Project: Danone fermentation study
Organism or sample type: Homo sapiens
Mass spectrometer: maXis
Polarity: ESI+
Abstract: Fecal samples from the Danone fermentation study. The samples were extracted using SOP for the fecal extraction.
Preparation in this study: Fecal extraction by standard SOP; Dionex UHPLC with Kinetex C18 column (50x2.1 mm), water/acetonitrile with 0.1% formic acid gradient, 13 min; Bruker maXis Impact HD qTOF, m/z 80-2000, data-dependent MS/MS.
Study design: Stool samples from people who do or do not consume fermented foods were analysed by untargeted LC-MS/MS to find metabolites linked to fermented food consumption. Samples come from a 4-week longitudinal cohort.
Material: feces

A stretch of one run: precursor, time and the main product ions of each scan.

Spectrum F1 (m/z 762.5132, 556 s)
minor, <10%: 99.0801 101.0717 331.2060 337.1011 438.2920 505.3333 621.4116 622.4415 739.5117 759.4604 759.5703 760.0385 760.5463 | major, >10%: 762.5148

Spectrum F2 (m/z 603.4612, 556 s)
minor, <10%: 117.0919 321.1904 365.1388 380.2495 438.2967 505.3474 600.0630 600.4233 601.5333 | major, >10%: 317.1700 319.1856 320.1924 601.4477 603.4576

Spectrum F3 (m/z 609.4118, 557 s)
minor, <10%: 117.0894 186.1239 215.1463 248.1633 267.1727 273.1807 286.8533 331.2114 389.2513 505.3298 563.3685 606.4775 607.4612 | major, >10%: 609.4139

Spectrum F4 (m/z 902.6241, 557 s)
minor, <10%: 226.9519 273.1847 505.3342 621.4183 677.4471 737.5050 738.5209 795.5397 880.6176 899.5952 899.6567 900.1460 900.6613 | major, >10%: 902.6238

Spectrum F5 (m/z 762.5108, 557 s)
minor, <10%: 101.0676 226.9498 524.3371 641.4269 736.4559 739.5060 739.9880 759.4430 759.5644 759.9557 760.0360 760.4484 760.5436 | major, >10%: 762.5122

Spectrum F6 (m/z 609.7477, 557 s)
minor, <10%: 81.0306 87.0427 99.0826 117.0921 175.1326 186.1236 215.1450 247.8335 273.1860 286.8618 363.9112 607.4449 608.0862 | major, >10%: 609.7484

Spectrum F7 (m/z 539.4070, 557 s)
minor, <10%: 125.1001 160.9432 184.8801 216.9256 243.1390 246.9321 252.8748 448.7311 535.8949 537.5419 537.6259 | major, >10%: 283.1672 537.2482 539.4056

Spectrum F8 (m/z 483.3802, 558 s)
minor, <10%: 151.0743 161.0142 164.8947 182.0886 226.9511 242.8438 267.0574 350.8027 441.3372 480.5543 480.7939 481.5023 | major, >10%: 227.1386 483.3788

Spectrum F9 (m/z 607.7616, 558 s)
major, >10%: 117.0914 186.1208 215.1440 228.8150 267.1776 273.1856 319.1915 320.1918 447.2928 563.3777 604.4113 604.4634 605.3816 605.4599

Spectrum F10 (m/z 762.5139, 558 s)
minor, <10%: 226.9542 284.8140 467.3252 496.3317 739.5190 759.5436 759.9389 760.5374 760.9496 | major, >10%: 101.0711 759.4451 760.0425 760.4601 762.5131

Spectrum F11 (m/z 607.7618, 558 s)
major, >10%: 81.0305 117.0932 233.1681 247.8286 273.1881 320.1872 389.2555 447.2913 467.3120 505.3224 545.3674 563.3811 604.4590 605.4554

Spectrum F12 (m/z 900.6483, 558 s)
major, >10%: 447.2952 506.3379 563.3760 621.4172 679.4549 737.5031 738.5127 795.5439 853.5905 872.5930 873.0704 897.6789 898.6465 900.6547

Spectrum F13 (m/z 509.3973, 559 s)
minor, <10%: 144.9402 145.1910 175.9531 180.9848 492.4671 507.2517 507.3361 507.3833 | major, >10%: 142.9371 160.9478 227.1351 236.2370 493.4906 509.4004

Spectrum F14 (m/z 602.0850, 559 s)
major, >10%: 157.1034 226.9530 228.8181 317.1757 319.1880 320.1918 389.2507 409.2688 443.3506 599.4070 599.7378 600.0650 600.3779 600.4276

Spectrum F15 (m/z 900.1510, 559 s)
major, >10%: 99.0821 273.1888 447.2967 505.3353 563.3702 564.3887 621.4149 677.4677 679.4732 680.4672 737.4956 738.5164 897.6570 900.1486

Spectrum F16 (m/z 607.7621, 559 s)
major, >10%: 117.0909 233.1758 244.1621 247.8291 267.1794 331.2070 389.2521 438.2897 447.2919 503.3174 563.3787 604.4474 605.4014 605.4473

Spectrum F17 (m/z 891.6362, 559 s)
minor, <10%: 99.0803 244.1681 505.3381 621.4218 680.4510 864.6071 | major, >10%: 117.0912 302.2094 887.6017 888.1046 888.6066 889.1115 889.6121 889.6605

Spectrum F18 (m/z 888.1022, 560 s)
minor, <10%: 244.1635 273.1921 447.3076 505.3344 679.4602 865.0975 884.6198 885.1178 886.1375 | major, >10%: 117.0908 621.4218 885.6211 886.5887 888.1034

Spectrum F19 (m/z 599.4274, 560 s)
minor, <10%: 317.1736 597.3984 | major, >10%: 81.0309 117.0913 186.1264 226.9505 247.8299 319.1885 389.2509 443.3450 444.3521 467.3087 597.4388 599.4266

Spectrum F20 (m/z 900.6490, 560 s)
major, >10%: 117.0912 175.1336 389.2504 447.2982 505.3348 563.3743 585.4482 621.4172 679.4567 737.4942 795.5435 796.5472 872.5767 900.6497

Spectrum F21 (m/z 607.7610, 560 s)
major, >10%: 81.0308 186.1242 215.1446 247.8306 267.1746 271.1466 302.2079 389.2510 447.2892 503.3215 505.3349 563.3717 604.4036 605.4505

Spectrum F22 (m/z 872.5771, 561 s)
minor, <10%: 87.0430 798.0588 820.5489 821.0433 827.0849 849.5723 850.0724 850.5804 851.0928 869.6038 870.1002 870.5302 | major, >10%: 870.6014 872.5774

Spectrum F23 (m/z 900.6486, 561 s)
major, >10%: 389.2552 447.2921 505.3315 563.3799 564.3800 585.4558 621.4140 679.4589 680.4686 737.5023 795.5430 853.5838 872.5715 900.6508

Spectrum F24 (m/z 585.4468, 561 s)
minor, <10%: 147.0389 226.9528 264.2719 582.4180 583.8980 | major, >10%: 301.1768 303.1903 329.2079 333.2092 582.3668 582.8691 583.3951 583.4368 585.4472

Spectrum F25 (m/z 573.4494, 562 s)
minor, <10%: 200.9505 261.1137 262.2691 289.1605 352.1338 387.2288 527.3625 530.3331 570.7148 571.0490 | major, >10%: 261.1463 262.1519 571.4615 573.4462

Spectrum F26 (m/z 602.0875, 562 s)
major, >10%: 81.0306 117.0915 226.9535 244.1648 247.8268 267.1795 273.1836 319.1883 325.2167 563.3777 599.4064 599.7321 600.0598 600.4124

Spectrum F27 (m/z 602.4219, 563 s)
major, >10%: 81.0307 226.9500 247.8320 248.1697 267.1758 317.1715 319.1893 467.3165 505.3392 599.4058 599.4440 599.7310 600.0696 600.4663

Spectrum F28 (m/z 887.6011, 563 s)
minor, <10%: 81.0300 117.0893 226.9550 389.2541 621.4197 864.6005 865.5942 | major, >10%: 186.1228 273.1861 505.3344 883.6605 884.6650 885.6252 887.6038

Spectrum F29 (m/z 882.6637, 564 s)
minor, <10%: 226.9511 227.1987 233.1740 291.2155 362.9244 554.9036 864.6004 879.5646 879.6191 879.7016 | major, >10%: 880.2717 880.6162 880.9536 882.6640

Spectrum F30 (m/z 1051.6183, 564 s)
minor, <10%: 164.9191 251.1277 362.9236 548.5942 653.3405 809.3618 883.6744 921.4745 922.4882 1048.2354 1049.5146 | major, >10%: 995.5699 1049.6007 1051.6176

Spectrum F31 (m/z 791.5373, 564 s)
minor, <10%: 90.9752 101.0762 725.5170 747.4980 765.1904 765.5261 768.5334 787.5595 788.5105 788.5635 789.0690 | major, >10%: 764.8577 789.5783 791.5358

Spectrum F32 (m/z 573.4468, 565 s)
minor, <10%: 200.9589 261.1148 262.1469 275.1629 284.8151 289.1751 445.3853 570.4117 570.4596 570.6756 571.4023 571.4368 | major, >10%: 261.1455 573.4496

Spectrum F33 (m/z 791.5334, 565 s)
minor, <10%: 99.0805 158.9632 488.8701 764.8621 765.1981 765.8701 787.5580 789.0795 789.9006 | major, >10%: 226.9497 768.5289 788.5510 789.5479 791.5371

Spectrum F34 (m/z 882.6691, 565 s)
minor, <10%: 175.1385 204.1545 583.3738 597.4112 865.0911 877.9335 880.0746 880.1669 881.0321 | major, >10%: 879.6066 880.2817 880.6105 880.9474 882.6649

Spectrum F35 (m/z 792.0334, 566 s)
minor, <10%: 101.0706 206.1358 216.9196 226.9484 352.9003 740.4918 768.5291 769.5328 788.5155 788.5645 789.0618 790.0632 | major, >10%: 789.5547 792.0364

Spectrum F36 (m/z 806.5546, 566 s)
minor, <10%: 200.9504 226.9549 493.3802 764.8603 783.1993 783.5238 802.5443 803.5361 803.6091 804.0746 804.5372 804.5938 | major, >10%: 802.6084 806.5562

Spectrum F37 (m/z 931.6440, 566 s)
minor, <10%: 158.9662 226.9493 362.9238 679.4499 901.5944 902.6191 903.1251 903.6235 904.1201 929.0925 929.1616 929.6118 | major, >10%: 929.6672 931.6443

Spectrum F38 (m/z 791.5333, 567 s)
minor, <10%: 226.9466 756.5440 764.8696 768.5319 769.0120 769.5317 787.5255 787.5596 787.6025 788.5547 788.6105 789.0411 | major, >10%: 789.5590 791.5309

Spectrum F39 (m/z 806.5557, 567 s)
minor, <10%: 226.9490 782.8631 783.2070 783.5257 783.8677 802.5427 802.8820 802.9573 803.5402 804.0931 804.5656 | major, >10%: 802.6029 803.6069 806.5568

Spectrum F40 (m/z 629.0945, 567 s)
minor, <10%: 158.9617 186.1239 215.1407 226.9527 273.1863 438.2803 505.3246 609.4108 625.4827 626.4181 626.4843 627.4609 627.4960 | major, >10%: 629.0975

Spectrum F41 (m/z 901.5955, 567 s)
minor, <10%: 87.0432 158.9633 226.9491 389.2577 850.0887 878.6041 879.0964 879.6083 880.1023 898.6178 899.1190 899.2800 | major, >10%: 899.6183 901.5994

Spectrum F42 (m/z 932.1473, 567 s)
minor, <10%: 226.9538 589.4440 737.5006 901.6007 902.1115 902.6201 903.1200 928.6473 928.6964 929.1566 929.6718 930.1690 | major, >10%: 930.6372 932.1470

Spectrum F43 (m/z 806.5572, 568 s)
minor, <10%: 782.8647 783.1889 783.5370 802.4704 802.8887 803.5623 804.5799 | major, >10%: 226.9511 337.1045 493.3842 494.3907 802.6083 803.6159 806.5573

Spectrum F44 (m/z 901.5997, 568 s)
minor, <10%: 87.0434 226.9491 587.5466 589.4380 850.0732 878.6011 879.1008 879.5994 880.1005 880.9420 899.1210 899.2719 899.6274 | major, >10%: 901.6008

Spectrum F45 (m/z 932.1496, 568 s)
minor, <10%: 226.9510 389.2531 563.3712 737.4968 901.5970 902.1002 902.6169 903.1389 929.1752 929.6635 930.1594 930.5179 | major, >10%: 930.6382 932.1512

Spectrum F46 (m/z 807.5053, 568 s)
minor, <10%: 158.9669 226.9511 338.1052 493.3259 495.3969 783.8712 803.6089 804.0914 804.6007 805.5461 | major, >10%: 337.1045 381.2574 493.3875 494.3874

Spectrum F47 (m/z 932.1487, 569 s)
minor, <10%: 226.9502 505.3347 679.4551 795.5424 901.6046 902.0955 902.6036 903.1234 928.6658 929.1743 929.6637 930.1673 | major, >10%: 930.6381 932.1481

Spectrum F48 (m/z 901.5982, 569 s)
minor, <10%: 87.0437 158.9657 430.9094 850.0837 856.1085 878.5911 879.0955 879.6003 880.1014 898.6569 899.1245 899.6224 899.9558 | major, >10%: 901.5999

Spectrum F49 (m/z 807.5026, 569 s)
minor, <10%: 150.1220 269.1328 337.0622 338.1079 495.3918 783.1913 803.5670 805.0854 805.5411 805.5820 | major, >10%: 337.1037 381.2617 493.3850 494.3897

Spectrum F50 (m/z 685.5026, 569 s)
minor, <10%: 158.9652 226.9498 362.9251 399.2130 403.2339 629.0914 629.7609 665.9714 682.4644 | major, >10%: 401.2299 402.2308 628.7584 683.4915 685.4995

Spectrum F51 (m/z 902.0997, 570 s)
minor, <10%: 87.0448 226.9492 430.9172 849.5649 878.5945 879.0987 879.6060 880.0936 880.6013 898.5959 899.1264 899.6292 900.1295 | major, >10%: 902.1003

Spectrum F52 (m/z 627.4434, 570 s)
major, >10%: 99.0803 186.1243 215.1393 228.8181 244.1658 273.1830 317.1705 331.2127 343.2177 345.2040 389.2487 409.2712 625.4889 627.4518

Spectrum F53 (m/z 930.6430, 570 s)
minor, <10%: 226.9466 563.3851 621.4133 853.5971 902.6074 920.6555 927.2028 927.6782 928.6524 | major, >10%: 679.4625 737.4987 901.5973 902.0989 930.6390

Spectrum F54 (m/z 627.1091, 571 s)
major, >10%: 117.0896 186.1242 215.1436 226.9510 244.1650 247.8346 286.8627 317.1721 343.2184 389.2500 505.3388 563.3745 621.4283 625.4853

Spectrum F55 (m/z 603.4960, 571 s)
minor, <10%: 158.9640 317.1666 320.1873 322.2505 352.8004 600.4155 600.4747 601.5322 | major, >10%: 319.1884 321.2414 323.2542 601.4427 601.4845 603.5016

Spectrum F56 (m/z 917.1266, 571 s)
minor, <10%: 99.0800 186.1254 235.1613 371.2376 453.9666 677.9694 737.5051 789.9946 795.5516 893.6247 913.6700 | major, >10%: 914.6627 915.6168 917.1254

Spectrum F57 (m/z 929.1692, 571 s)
major, >10%: 226.9516 302.2082 503.3287 505.3345 563.3818 621.4074 679.4601 737.5048 795.5497 853.5809 901.6017 902.0973 927.6321 929.1742

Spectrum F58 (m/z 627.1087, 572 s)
major, >10%: 81.0319 117.0905 186.1256 226.9505 233.1738 247.8265 248.1661 267.1749 317.1681 389.2549 467.3092 621.4267 625.4804 627.1122

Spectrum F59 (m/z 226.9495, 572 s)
minor, <10%: 97.0989 111.1156 114.0886 119.9749 128.1418 143.9485 167.0331 167.1576 184.2104 186.1097 | major, >10%: 90.9763 158.9640

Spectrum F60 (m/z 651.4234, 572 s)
minor, <10%: 628.0831 628.4297 629.0051 647.7701 648.5029 649.4102 | major, >10%: 337.1043 338.1059 628.7634 629.0934 629.4323 629.7652 648.4408 649.4867
